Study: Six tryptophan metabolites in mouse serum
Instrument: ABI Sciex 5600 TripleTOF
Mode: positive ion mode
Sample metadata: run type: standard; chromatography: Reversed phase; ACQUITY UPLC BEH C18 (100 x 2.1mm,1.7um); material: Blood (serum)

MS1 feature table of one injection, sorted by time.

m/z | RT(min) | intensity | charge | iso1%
419.7490 | 18.61 | 2.8e3 | - | -
795.0615 | 18.61 | 1.9e3 | - | -
771.5791 | 18.65 | 5.9e3 | - | -
848.5401 | 18.65 | 5.7e3 | - | -
420.7494 | 18.65 | 1.8e3 | - | -
862.5062 | 18.65 | 1.6e3 | - | -
794.5702 | 18.69 | 1.1e4 | - | -
781.0505 | 18.69 | 4.7e3 | - | -
799.5302 | 18.69 | 4.4e3 | - | -
826.5943 | 18.69 | 4.3e3 | - | -
840.5783 | 18.69 | 3.1e3 | - | -
811.5464 | 18.69 | 2.7e3 | - | -
748.5194 | 18.69 | 2.7e3 | - | -
823.6254 | 18.69 | 2.6e3 | - | -
782.0602 | 18.73 | 4.6e3 | 1 | 73
802.5919 | 18.73 | 3.6e3 | - | -
822.5473 | 18.73 | 2.9e3 | - | -
406.2485 | 18.73 | 2.4e3 | - | -
786.0370 | 18.73 | 2.3e3 | - | -
774.5690 | 18.77 | 6.4e3 | 1 | 35
831.5756 | 18.77 | 5.5e3 | - | -
852.6076 | 18.77 | 2.9e3 | - | -
778.0493 | 18.81 | 5.1e3 | 2 | 94
795.6099 | 18.81 | 4.1e3 | 1 | 45
822.5679 | 18.81 | 3.3e3 | - | -
813.5399 | 18.81 | 2.7e3 | - | -
798.5683 | 18.81 | 2.6e3 | - | -
767.5348 | 18.81 | 2.0e3 | - | -
390.7742 | 18.85 | 7.1e3 | - | -
797.5910 | 18.85 | 5.5e3 | - | -
457.3479 | 18.85 | 3.6e3 | - | -
801.5904 | 18.85 | 3.3e3 | - | -
766.5782 | 18.85 | 3.0e3 | - | -
403.7792 | 18.85 | 2.6e3 | - | -
763.5890 | 18.85 | 2.4e3 | - | -
122.0963 | 18.85 | 2.1e3 | - | -
771.0687 | 18.85 | 1.9e3 | - | -
769.5989 | 18.85 | 1.8e3 | - | -
858.5971 | 18.85 | 1.6e3 | - | -
781.1049 | 18.85 | 1.5e3 | - | -
760.5773 | 18.89 | 3.4e5 | - | -
398.7627 | 18.89 | 1.5e4 | 2 | 52
796.5895 | 18.89 | 5.5e3 | - | -
411.7689 | 18.89 | 3.5e3 | - | -
402.7731 | 18.89 | 2.4e3 | - | -
384.3700 | 18.89 | 2.0e3 | - | -
752.5526 | 18.89 | 1.6e3 | - | -
791.5435 | 18.93 | 5.0e3 | - | -
800.0390 | 18.93 | 4.5e3 | - | -
782.0590 | 18.93 | 4.5e3 | - | -
795.5748 | 18.93 | 4.3e3 | - | -
758.1786 | 18.93 | 4.2e3 | - | -
799.0343 | 18.93 | 3.4e3 | - | -
790.0453 | 18.93 | 3.3e3 | - | -
787.0366 | 18.93 | 3.3e3 | - | -
504.3422 | 18.93 | 2.9e3 | - | -
823.5509 | 18.93 | 2.9e3 | - | -
850.5655 | 18.93 | 2.8e3 | - | -
842.5199 | 18.93 | 2.6e3 | - | -
816.6008 | 18.93 | 2.6e3 | - | -
755.5473 | 18.93 | 2.4e3 | - | -
730.4605 | 18.93 | 1.9e3 | - | -
744.5567 | 18.97 | 8.4e3 | 1 | 59
777.5446 | 18.97 | 7.5e3 | 1 | 64
800.5790 | 18.97 | 6.1e3 | - | -
391.2760 | 18.97 | 5.9e3 | - | -
747.5723 | 18.97 | 5.6e3 | - | -
383.3681 | 18.97 | 4.2e3 | - | -
812.6039 | 18.97 | 3.6e3 | - | -
770.6070 | 18.97 | 3.0e3 | - | -
880.4856 | 18.97 | 2.8e3 | - | -
840.5617 | 18.97 | 2.8e3 | - | -
851.5927 | 18.97 | 2.4e3 | - | -
338.1723 | 18.97 | 2.0e3 | - | -
814.5752 | 18.97 | 1.6e3 | - | -
782.5704 | 19.01 | 2.8e5 | 1 | 48
758.1438 | 19.01 | 5.4e3 | - | -
750.5446 | 19.01 | 5.2e3 | 1 | 45
411.7732 | 19.01 | 3.9e3 | 2 | 62
768.5492 | 19.01 | 3.7e3 | - | -
791.0557 | 19.01 | 3.3e3 | - | -
411.2669 | 19.01 | 3.2e3 | - | -
796.5355 | 19.01 | 2.8e3 | 1 | 74
794.0504 | 19.01 | 2.6e3 | - | -
420.7559 | 19.01 | 2.4e3 | - | -
480.3369 | 19.01 | 2.3e3 | - | -
718.5726 | 19.01 | 1.7e3 | - | -
804.5538 | 19.05 | 2.5e4 | - | -
756.5558 | 19.05 | 1.1e4 | 1 | 51
789.5437 | 19.05 | 6.0e3 | - | -
792.5921 | 19.05 | 3.9e3 | - | -
399.7728 | 19.05 | 3.2e3 | - | -
792.5467 | 19.05 | 3.2e3 | 2 | 79
800.5311 | 19.05 | 3.0e3 | - | -
716.5228 | 19.05 | 2.8e3 | - | -
812.5378 | 19.05 | 2.7e3 | 1 | 67
862.5152 | 19.05 | 2.1e3 | - | -
339.1661 | 19.05 | 2.1e3 | - | -
866.5338 | 19.05 | 1.6e3 | - | -
794.5825 | 19.09 | 7.6e3 | - | -
791.5619 | 19.09 | 6.8e3 | - | -
766.5377 | 19.09 | 4.4e3 | - | -
773.5485 | 19.09 | 2.2e3 | - | -
861.4994 | 19.09 | 1.9e3 | - | -
369.3527 | 19.13 | 1.5e4 | 1 | 31
410.7620 | 19.13 | 6.4e3 | - | -
802.5512 | 19.13 | 3.3e3 | 2 | 67
766.5291 | 19.13 | 2.5e3 | - | -
391.7764 | 19.13 | 2.4e3 | - | -
782.0875 | 19.13 | 2.0e3 | - | -
786.0367 | 19.13 | 1.7e3 | - | -
838.5127 | 19.21 | 2.2e3 | 1 | 63
881.4828 | 19.25 | 2.2e3 | - | -
131.9295 | 19.48 | 4.1e3 | 1 | 6
241.8843 | 19.52 | 6.5e3 | 1 | 18
122.9638 | 19.64 | 1.4e4 | - | -
81.9372 | 19.64 | 3.1e3 | - | -
68.9935 | 19.68 | 4.3e3 | - | -
246.8627 | 19.72 | 4.0e3 | - | -
287.8893 | 19.72 | 2.4e3 | 1 | 15
